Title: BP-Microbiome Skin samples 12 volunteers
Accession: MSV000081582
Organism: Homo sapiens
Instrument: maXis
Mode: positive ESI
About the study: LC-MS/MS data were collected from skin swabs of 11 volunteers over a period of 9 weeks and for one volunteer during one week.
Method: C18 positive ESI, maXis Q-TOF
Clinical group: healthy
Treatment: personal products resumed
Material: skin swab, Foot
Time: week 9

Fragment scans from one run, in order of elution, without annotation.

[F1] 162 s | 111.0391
87.005 [768]
90.020 [293]
96.013 [1000]
97.028 [573]
99.013 [1000]
99.932 [659]
102.047 [317]
106.971 [171]
111.039 [171]

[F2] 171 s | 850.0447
167.087 [326]
220.075 [263]
227.921 [303]
247.983 [241]
278.146 [254]
290.189 [268]
299.209 [245]
299.931 [228]
307.107 [286]
309.131 [223]
319.936 [237]
346.971 [263]
349.974 [259]
516.189 [228]
536.129 [232]
541.047 [277]
551.043 [250]
557.934 [290]
624.937 [308]
627.997 [228]
635.968 [223]
675.978 [406]
687.036 [232]
697.051 [277]
725.713 [366]
807.996 [1000]
809.014 [375]
810.323 [232]

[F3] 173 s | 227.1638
90.977 [667]
99.081 [392]
107.085 [392]
115.057 [492]
116.070 [325]
123.080 [358]
127.075 [383]
129.104 [333]
133.101 [950]
143.965 [442]
149.139 [583]
155.069 [442]
156.071 [592]
167.145 [283]
173.078 [325]
181.053 [358]
183.105 [300]
189.090 [375]
193.121 [333]
208.141 [450]
209.154 [1000]
209.180 [575]
211.088 [500]
216.196 [483]
219.050 [600]

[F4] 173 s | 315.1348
89.058 [446]
97.061 [405]
121.028 [421]
121.083 [1000]
123.077 [529]
124.110 [471]
149.062 [793]
149.102 [471]
171.067 [347]
189.090 [537]
197.109 [388]
199.076 [364]
201.123 [322]
205.138 [430]
211.079 [653]
223.078 [471]
223.111 [438]
225.087 [421]
239.166 [331]
242.925 [364]
249.017 [421]
251.111 [397]
254.077 [496]
279.136 [752]
279.165 [504]
281.137 [347]
289.103 [397]
299.078 [496]

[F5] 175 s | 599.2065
120.079 [442]
129.105 [299]
157.068 [299]
167.066 [299]
181.049 [401]
205.050 [306]
221.087 [333]
224.202 [395]
226.072 [320]
233.081 [395]
236.117 [388]
249.108 [735]
257.100 [374]
267.124 [326]
297.146 [313]
306.098 [333]
311.140 [333]
324.834 [354]
357.222 [347]
387.149 [456]
399.135 [422]
425.490 [510]
541.324 [442]
547.312 [422]
551.123 [306]
563.087 [340]
564.423 [326]
599.215 [1000]

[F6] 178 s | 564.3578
120.081 [504]
133.087 [565]
134.091 [522]
143.111 [469]
167.074 [426]
169.164 [452]
188.044 [452]
213.088 [1000]
217.083 [443]
219.061 [496]
221.149 [487]
225.128 [461]
263.104 [443]
265.144 [852]
272.158 [487]
278.202 [487]
306.171 [530]
307.108 [557]
309.166 [426]
310.061 [443]
315.041 [513]
322.170 [557]
324.099 [513]
338.119 [504]
365.076 [461]
505.111 [469]
547.335 [626]
564.352 [982]

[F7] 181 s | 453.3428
105.029 [412]
137.063 [471]
141.093 [445]
147.128 [529]
169.045 [336]
177.073 [420]
181.045 [445]
182.165 [403]
209.163 [420]
223.128 [302]
226.189 [353]
247.073 [487]
297.111 [462]
307.156 [445]
319.148 [403]
326.286 [403]
331.083 [302]
336.228 [428]
339.125 [555]
350.115 [370]
361.042 [344]
397.147 [496]
409.153 [420]
435.340 [403]
436.355 [302]
437.207 [353]
451.137 [605]
453.343 [1000]

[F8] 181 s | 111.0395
82.020 [880]
87.005 [693]
96.008 [680]
98.015 [840]
99.013 [1000]

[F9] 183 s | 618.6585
120.081 [521]
126.056 [529]
129.102 [521]
159.095 [455]
167.033 [439]
181.077 [521]
183.081 [545]
187.105 [496]
199.065 [463]
223.105 [472]
253.091 [895]
267.147 [480]
280.056 [439]
282.954 [447]
291.125 [577]
309.148 [480]
328.653 [577]
414.248 [480]
419.142 [455]
455.302 [472]
459.792 [472]
550.624 [480]
581.271 [683]
593.774 [472]
612.654 [472]
613.004 [521]
613.850 [585]
618.665 [1000]

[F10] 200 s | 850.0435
163.064 [255]
199.143 [272]
205.135 [293]
209.094 [288]
278.057 [261]
313.223 [332]
323.184 [342]
334.125 [245]
339.114 [304]
339.953 [321]
423.148 [310]
431.131 [293]
441.984 [250]
472.950 [245]
495.941 [272]
500.187 [245]
539.240 [304]
557.221 [370]
567.450 [277]
588.236 [272]
652.178 [435]
688.194 [299]
808.004 [1000]
809.016 [484]
812.832 [272]
813.586 [261]
813.756 [326]
833.255 [272]

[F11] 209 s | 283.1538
93.069 [175]
143.089 [107]
146.096 [231]
154.842 [226]
162.005 [26]
166.097 [235]
176.080 [171]
179.148 [179]
183.113 [261]
203.150 [299]
232.075 [325]
239.163 [248]
247.139 [248]
249.161 [179]
265.145 [209]
266.149 [248]
283.151 [1000]

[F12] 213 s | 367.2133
97.096 [291]
104.059 [410]
107.082 [291]
127.068 [172]
155.109 [381]
165.088 [306]
174.136 [388]
186.136 [343]
211.056 [358]
217.141 [567]
229.083 [381]
251.123 [313]
253.153 [537]
260.066 [284]
272.138 [433]
289.110 [291]
294.844 [328]
301.175 [269]
304.868 [261]
309.162 [261]
310.201 [164]
333.199 [336]
337.206 [366]
357.011 [202]
365.132 [336]
365.152 [649]
365.195 [433]
367.210 [1000]

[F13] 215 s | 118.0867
91.064 [138]
102.057 [107]
118.088 [1000]

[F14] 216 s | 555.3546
87.042 [424]
95.085 [424]
124.081 [559]
155.072 [491]
167.079 [508]
177.110 [475]
187.075 [542]
195.082 [415]
203.081 [534]
204.068 [415]
275.104 [475]
276.147 [593]
279.039 [576]
323.735 [491]
326.197 [415]
341.065 [424]
372.113 [551]
379.222 [432]
403.200 [432]
437.261 [500]
451.032 [559]
466.930 [534]
479.152 [415]
508.957 [500]
530.034 [500]
538.327 [602]
546.824 [542]
553.327 [1000]

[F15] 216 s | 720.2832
97.032 [239]
129.045 [198]
137.061 [243]
163.077 [194]
172.080 [235]
176.067 [213]
177.092 [239]
181.050 [1000]
191.074 [272]
199.064 [190]
223.099 [216]
227.045 [284]
304.118 [194]
307.086 [202]
312.144 [209]
321.204 [209]
331.214 [198]
361.197 [209]
379.211 [205]
435.061 [235]
435.177 [190]
484.782 [224]
498.321 [190]
515.043 [328]
685.636 [254]
703.306 [220]
707.979 [224]
717.270 [205]

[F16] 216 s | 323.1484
90.061 [667]
97.102 [344]
99.041 [548]
132.073 [495]
140.047 [548]
142.084 [441]
143.081 [527]
166.081 [462]
166.130 [527]
175.106 [376]
182.157 [516]
204.987 [484]
227.045 [365]
249.152 [441]
261.128 [656]
262.135 [570]
265.146 [344]
269.126 [452]
276.098 [839]
280.942 [624]
280.968 [344]
283.259 [559]
305.201 [527]
307.159 [441]
308.233 [570]
313.111 [559]
321.232 [462]
323.151 [1000]

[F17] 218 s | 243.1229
123.047 [459]
133.103 [312]
149.098 [642]
151.073 [651]
155.111 [367]
161.101 [385]
179.100 [504]
186.087 [312]
199.006 [679]
207.133 [422]
209.155 [734]
225.110 [1000]
225.161 [293]
226.114 [569]
232.071 [523]
243.120 [495]

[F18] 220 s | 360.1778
87.046 [373]
105.037 [514]
106.035 [423]
109.072 [507]
121.103 [345]
123.077 [352]
137.064 [451]
149.107 [535]
152.079 [437]
154.093 [352]
155.104 [648]
163.077 [1000]
164.082 [493]
164.117 [465]
165.129 [338]
172.125 [416]
182.052 [401]
197.070 [366]
263.159 [394]
289.191 [655]
290.176 [437]
291.186 [408]
303.027 [444]
307.194 [338]
323.195 [394]
327.242 [387]
331.228 [345]
358.158 [317]

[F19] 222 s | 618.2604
97.061 [137]
110.071 [177]
133.089 [160]
155.067 [125]
158.136 [155]
171.109 [212]
191.143 [122]
199.090 [147]
243.139 [145]
252.009 [215]
253.178 [152]
260.101 [135]
275.081 [137]
284.169 [142]
335.092 [125]
347.175 [150]
379.249 [177]
403.140 [190]
477.092 [157]
520.153 [150]
527.350 [142]
549.215 [147]
566.129 [140]
579.154 [137]
584.414 [147]
595.354 [130]
613.461 [127]
618.260 [1000]

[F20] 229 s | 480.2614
107.050 [261]
131.090 [132]
133.053 [144]
133.085 [127]
140.075 [129]
141.096 [185]
146.093 [165]
161.058 [152]
184.091 [160]
189.123 [273]
195.122 [147]
199.118 [165]
207.783 [198]
215.136 [185]
263.056 [149]
279.148 [127]
283.173 [1000]
284.177 [200]
287.143 [129]
287.177 [203]
291.186 [165]
309.194 [132]
367.221 [182]
385.235 [144]
397.199 [129]
439.130 [132]
442.164 [144]
445.334 [147]

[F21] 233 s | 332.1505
109.064 [611]
111.081 [373]
124.085 [452]
125.059 [476]
125.101 [444]
130.100 [397]
137.061 [452]
149.060 [984]
150.102 [532]
151.038 [1000]
155.106 [373]
168.078 [540]
181.120 [397]
184.075 [524]
191.102 [389]
197.059 [397]
203.073 [349]
205.120 [500]
213.039 [365]
277.192 [492]
285.186 [484]
295.181 [452]
297.173 [627]
298.096 [365]
302.104 [381]
312.172 [381]
315.131 [452]
317.268 [381]

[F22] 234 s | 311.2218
87.044 [511]
95.089 [620]
100.049 [718]
116.068 [729]
121.066 [489]
127.072 [587]
127.115 [674]
135.088 [685]
151.109 [500]
155.084 [707]
155.104 [565]
167.149 [837]
169.115 [533]
170.104 [576]
181.109 [1000]
200.250 [729]
205.172 [642]
210.883 [990]
211.071 [587]
257.192 [544]
275.198 [707]
277.149 [652]
279.198 [489]
293.213 [489]
294.223 [565]
295.055 [500]
295.189 [631]
303.055 [729]

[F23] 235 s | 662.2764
86.096 [583]
102.061 [565]
125.055 [444]
149.061 [435]
161.062 [657]
167.066 [611]
181.046 [1000]
193.085 [574]
207.067 [583]
209.081 [898]
209.117 [463]
211.100 [602]
230.170 [463]
281.178 [463]
306.101 [444]
308.111 [500]
315.126 [528]
333.199 [629]
357.131 [472]
359.212 [491]
365.197 [528]
384.205 [444]
387.136 [500]
417.157 [843]
418.174 [602]
515.169 [500]
558.328 [704]
607.351 [454]

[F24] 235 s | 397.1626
87.018 [475]
99.045 [500]
107.048 [771]
131.065 [415]
149.030 [466]
155.082 [441]
156.091 [517]
157.098 [610]
165.060 [424]
166.075 [746]
173.130 [559]
181.105 [1000]
183.114 [466]
192.098 [466]
199.109 [483]
200.022 [466]
217.121 [491]
227.161 [796]
249.155 [483]
250.069 [576]
250.125 [525]
257.068 [669]
269.152 [432]
284.907 [415]
287.129 [517]
333.159 [500]
355.057 [466]
395.078 [424]

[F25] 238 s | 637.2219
122.105 [469]
125.059 [539]
131.086 [692]
162.060 [631]
177.058 [415]
195.124 [477]
206.053 [385]
244.029 [408]
263.092 [446]
295.079 [492]
323.098 [354]
342.138 [438]
367.130 [469]
374.206 [400]
381.125 [400]
405.026 [346]
433.122 [400]
441.061 [485]
442.151 [431]
461.695 [408]
497.802 [738]
503.094 [392]
515.241 [438]
580.260 [354]
607.347 [392]
634.831 [539]
635.348 [1000]
635.718 [508]

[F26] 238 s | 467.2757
89.060 [502]
97.065 [305]
111.077 [230]
121.041 [315]
125.093 [326]
170.109 [321]
175.103 [315]
180.102 [348]
181.085 [246]
191.126 [273]
199.078 [310]
204.139 [364]
219.135 [267]
221.138 [300]
239.123 [283]
287.183 [267]
289.141 [230]
307.159 [326]
324.103 [321]
359.223 [321]
365.292 [241]
377.189 [235]
412.191 [283]
414.220 [267]
452.160 [321]
465.204 [241]
465.236 [300]
467.277 [1000]

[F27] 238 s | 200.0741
91.054 [412]
95.047 [199]
106.042 [241]
109.097 [194]
119.058 [754]
123.077 [199]
133.988 [157]
152.999 [273]
155.014 [1000]
156.024 [231]
157.021 [148]
181.085 [162]
182.922 [69]
183.151 [194]
185.085 [231]
200.077 [903]

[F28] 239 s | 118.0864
109.590 [188]
118.086 [1000]

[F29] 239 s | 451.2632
93.044 [427]
110.069 [1000]
113.055 [466]
113.076 [864]
134.082 [495]
135.041 [505]
141.092 [485]
161.070 [670]
161.123 [515]
190.072 [476]
203.101 [476]
245.136 [437]
251.123 [466]
298.082 [553]
313.163 [563]
320.936 [515]
350.219 [485]
375.037 [553]
389.185 [476]
391.172 [573]
393.219 [641]
431.234 [573]
433.234 [447]
437.249 [476]
449.210 [485]
449.261 [660]
449.296 [631]
451.264 [932]

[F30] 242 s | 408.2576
125.096 [676]
129.072 [365]
139.072 [412]
143.117 [541]
150.102 [392]
157.092 [412]
165.129 [595]
171.101 [344]
173.151 [324]
189.125 [399]
191.146 [446]
217.141 [372]
236.156 [351]
237.144 [324]
241.029 [344]
245.131 [338]
261.122 [574]
281.135 [412]
307.142 [412]
317.173 [351]
319.183 [365]
332.985 [365]
334.121 [385]
347.142 [358]
355.207 [473]
373.220 [1000]
374.226 [487]
391.242 [439]

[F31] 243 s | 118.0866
115.040 [180]
118.086 [1000]

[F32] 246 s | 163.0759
84.959 [167]
88.895 [264]
95.999 [284]
105.033 [457]
106.040 [264]
118.975 [259]
127.093 [320]
138.033 [157]
144.106 [198]
145.105 [244]
163.078 [1000]

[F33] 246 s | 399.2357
125.099 [477]
127.117 [392]
140.108 [288]
143.088 [346]
161.060 [431]
161.128 [281]
165.127 [301]
181.047 [379]
217.121 [301]
229.074 [484]
243.148 [327]
246.873 [536]
261.112 [301]
283.162 [320]
285.905 [399]
309.222 [340]
317.251 [379]
321.161 [327]
327.203 [327]
337.254 [353]
341.171 [320]
341.237 [346]
362.284 [333]
365.190 [333]
379.246 [288]
383.150 [399]
397.211 [536]
399.235 [1000]

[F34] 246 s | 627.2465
167.071 [349]
177.087 [401]
181.047 [342]
186.877 [368]
189.090 [441]
192.081 [296]
207.104 [329]
209.083 [1000]
247.135 [296]
251.126 [316]
263.088 [290]
319.183 [401]
327.080 [454]
336.243 [349]
379.664 [540]
383.123 [395]
385.121 [375]
389.217 [335]
411.118 [368]
411.187 [375]
434.290 [388]
452.139 [335]
454.246 [342]
523.341 [309]
525.267 [303]
577.338 [474]
591.152 [355]
625.373 [401]

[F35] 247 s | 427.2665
125.106 [323]
127.114 [323]
149.064 [386]
149.132 [270]
153.061 [243]
155.114 [302]
164.051 [243]
185.133 [254]
197.134 [233]
207.141 [275]
211.166 [217]
221.093 [259]
233.096 [228]
247.169 [270]
252.161 [238]
257.208 [233]
279.198 [296]
288.235 [291]
291.070 [270]
293.116 [222]
310.114 [254]
365.186 [222]
381.991 [243]
386.132 [233]
393.268 [249]
407.190 [291]
407.250 [228]
427.266 [1000]

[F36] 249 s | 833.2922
93.072 [447]
149.059 [482]
182.055 [500]
185.074 [581]
210.165 [581]
236.850 [455]
256.106 [491]
266.167 [447]
278.186 [536]
281.081 [669]
311.091 [500]
355.124 [607]
379.226 [455]
401.111 [447]
407.045 [518]
414.135 [491]
453.149 [571]
459.157 [527]
464.214 [536]
468.219 [500]
539.125 [571]
577.108 [581]
584.183 [455]
637.231 [581]
719.397 [544]
733.445 [616]
796.647 [491]
833.302 [1000]

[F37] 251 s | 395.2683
118.087 [1000]
119.088 [148]
130.958 [167]
135.041 [142]
145.122 [148]
149.098 [164]
151.070 [142]
156.039 [183]
160.108 [164]
165.147 [139]
179.148 [139]
188.074 [205]
197.134 [148]
211.140 [218]
212.089 [126]
217.144 [177]
261.128 [136]
281.165 [173]
302.180 [126]
337.210 [173]
343.223 [211]
353.011 [145]
361.204 [214]
361.276 [139]
377.235 [173]
377.277 [199]
393.216 [132]
393.255 [155]

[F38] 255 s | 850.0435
157.093 [446]
167.074 [392]
181.088 [500]
184.115 [454]
207.058 [438]
221.120 [461]
225.075 [562]
234.065 [400]
238.143 [431]
238.960 [369]
249.036 [431]
261.000 [446]
271.169 [408]
313.104 [377]
327.095 [461]
337.170 [431]
385.126 [423]
445.191 [584]
451.961 [477]
454.967 [392]
463.166 [438]
573.223 [392]
588.637 [508]
693.534 [423]
693.979 [423]
808.006 [1000]
809.028 [792]
847.443 [477]

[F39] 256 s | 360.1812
97.106 [610]
105.032 [398]
106.087 [512]
128.114 [260]
149.030 [293]
149.127 [374]
151.073 [512]
155.106 [260]
163.077 [862]
164.076 [463]
169.084 [325]
177.126 [488]
191.099 [358]
193.121 [463]
194.054 [390]
197.117 [447]
206.121 [415]
211.129 [211]
221.123 [480]
264.082 [325]
264.199 [366]
279.198 [1000]
287.150 [366]
313.100 [398]
325.196 [260]
327.224 [325]
341.234 [317]
349.201 [431]

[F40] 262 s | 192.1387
91.051 [202]
114.092 [782]
119.054 [581]
154.975 [403]
173.133 [314]
192.142 [1000]

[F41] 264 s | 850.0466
131.084 [378]
167.074 [423]
186.119 [474]
205.069 [423]
209.080 [346]
227.137 [397]
255.172 [372]
293.065 [391]
303.079 [346]
327.120 [359]
359.955 [442]
402.155 [365]
415.118 [436]
481.230 [372]
522.264 [513]
543.962 [513]
636.004 [417]
691.379 [340]
694.037 [340]
714.776 [340]
729.080 [365]
807.992 [1000]
809.012 [481]
826.755 [436]
828.339 [365]
837.599 [333]
848.081 [353]
850.036 [673]

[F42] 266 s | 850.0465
90.973 [280]
152.069 [295]
187.105 [260]
207.062 [240]
217.045 [245]
226.063 [280]
245.934 [310]
263.205 [250]
277.219 [245]
321.111 [265]
344.931 [320]
359.126 [250]
367.115 [265]
423.271 [250]
432.941 [235]
463.038 [345]
566.168 [280]
643.279 [245]
719.259 [245]
732.208 [240]
738.202 [235]
802.714 [305]
807.999 [1000]
809.008 [345]
810.014 [260]
812.612 [255]
838.169 [315]
850.045 [410]

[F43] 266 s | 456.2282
111.043 [463]
125.099 [472]
127.113 [439]
133.067 [447]
137.066 [585]
164.079 [602]
167.074 [407]
187.116 [553]
231.161 [659]
235.079 [390]
245.139 [423]
271.152 [480]
272.093 [390]
273.097 [480]
278.113 [472]
290.037 [439]
290.186 [602]
295.250 [423]
307.097 [504]
311.204 [423]
339.191 [398]
350.212 [439]
352.246 [512]
361.178 [439]
365.011 [463]
422.229 [407]
427.716 [472]
456.228 [1000]

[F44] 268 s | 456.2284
95.049 [363]
127.077 [448]
139.117 [318]
153.092 [318]
167.071 [396]
191.148 [396]
211.103 [331]
212.103 [331]
215.151 [344]
221.081 [383]
227.176 [370]
257.147 [312]
275.210 [383]
289.100 [532]
317.180 [338]
331.257 [318]
338.109 [402]
347.094 [325]
353.078 [500]
355.226 [344]
369.247 [396]
377.250 [351]
398.155 [474]
436.273 [454]
442.971 [429]
454.301 [396]
454.712 [390]
456.228 [1000]

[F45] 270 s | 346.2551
90.977 [265]
121.101 [265]
123.042 [217]
135.115 [281]
175.119 [265]
177.126 [238]
183.070 [376]
189.106 [291]
195.135 [238]
197.117 [233]
207.173 [381]
209.123 [365]
213.152 [275]
247.163 [270]
264.218 [228]
265.214 [259]
270.161 [233]
275.233 [254]
277.215 [238]
279.102 [365]
290.078 [222]
290.213 [238]
293.205 [1000]
296.238 [238]
311.232 [561]
312.225 [259]
329.209 [222]
331.199 [275]

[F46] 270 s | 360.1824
99.081 [179]
105.035 [264]
110.059 [196]
113.089 [255]
119.057 [238]
141.074 [243]
157.108 [183]
159.103 [268]
163.074 [1000]
164.081 [217]
167.115 [277]
169.089 [200]
188.085 [196]
197.134 [187]
220.140 [238]
228.070 [200]
236.062 [187]
238.208 [200]
251.098 [204]
256.233 [179]
295.066 [183]
297.060 [192]
306.014 [200]
325.239 [243]
331.047 [285]
331.221 [213]
343.241 [170]
343.265 [204]

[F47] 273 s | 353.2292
114.091 [411]
127.111 [418]
167.101 [316]
175.108 [291]
183.140 [82]
200.242 [424]
212.233 [386]
217.232 [38]
233.154 [304]
250.012 [234]
270.021 [177]
282.971 [272]
295.052 [279]
296.266 [240]
304.680 [38]
335.056 [411]
335.405 [89]
339.268 [184]
351.206 [386]
351.232 [82]
351.277 [285]
353.231 [1000]

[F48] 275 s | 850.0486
99.043 [199]
160.052 [217]
165.088 [177]
193.085 [174]
251.135 [239]
251.183 [257]
291.162 [159]
295.089 [228]
320.908 [192]
343.120 [163]
359.140 [177]
361.208 [203]
383.169 [192]
391.947 [167]
416.135 [192]
430.887 [167]
432.275 [185]
434.261 [181]
459.144 [181]
583.981 [228]
595.131 [275]
601.228 [235]
781.303 [170]
786.786 [174]
807.998 [1000]
808.996 [348]
815.174 [192]
850.038 [308]

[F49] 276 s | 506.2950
80.945 [662]
107.088 [635]
113.133 [824]
140.069 [608]
145.100 [608]
154.093 [906]
159.103 [784]
161.060 [824]
165.091 [743]
167.105 [1000]
181.090 [730]
186.135 [717]
209.117 [743]
233.102 [824]
245.137 [865]
387.278 [635]
391.192 [771]
395.161 [717]
415.122 [662]
419.260 [906]
437.020 [703]
445.119 [622]
470.290 [757]
471.256 [703]
471.300 [689]
473.153 [824]
503.295 [906]
504.258 [743]

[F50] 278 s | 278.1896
81.068 [833]
115.050 [694]
117.068 [653]
149.026 [889]
175.108 [528]
177.129 [319]
178.080 [528]
179.084 [528]
191.080 [347]
193.077 [431]
201.050 [597]
203.087 [709]
203.110 [555]
217.012 [709]
221.114 [750]
233.099 [250]
233.136 [625]
243.986 [83]
262.032 [1000]

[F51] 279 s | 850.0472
95.052 [507]
203.070 [382]
221.942 [292]
225.096 [292]
237.016 [319]
241.002 [292]
246.214 [306]
246.916 [292]
253.109 [347]
263.127 [549]
306.077 [382]
315.984 [292]
392.833 [306]
395.082 [312]
399.139 [278]
425.154 [278]
475.166 [306]
481.863 [375]
503.063 [299]
527.333 [326]
543.997 [347]
601.263 [312]
661.093 [299]
807.997 [1000]
831.271 [333]
835.431 [347]
836.506 [458]
850.049 [576]
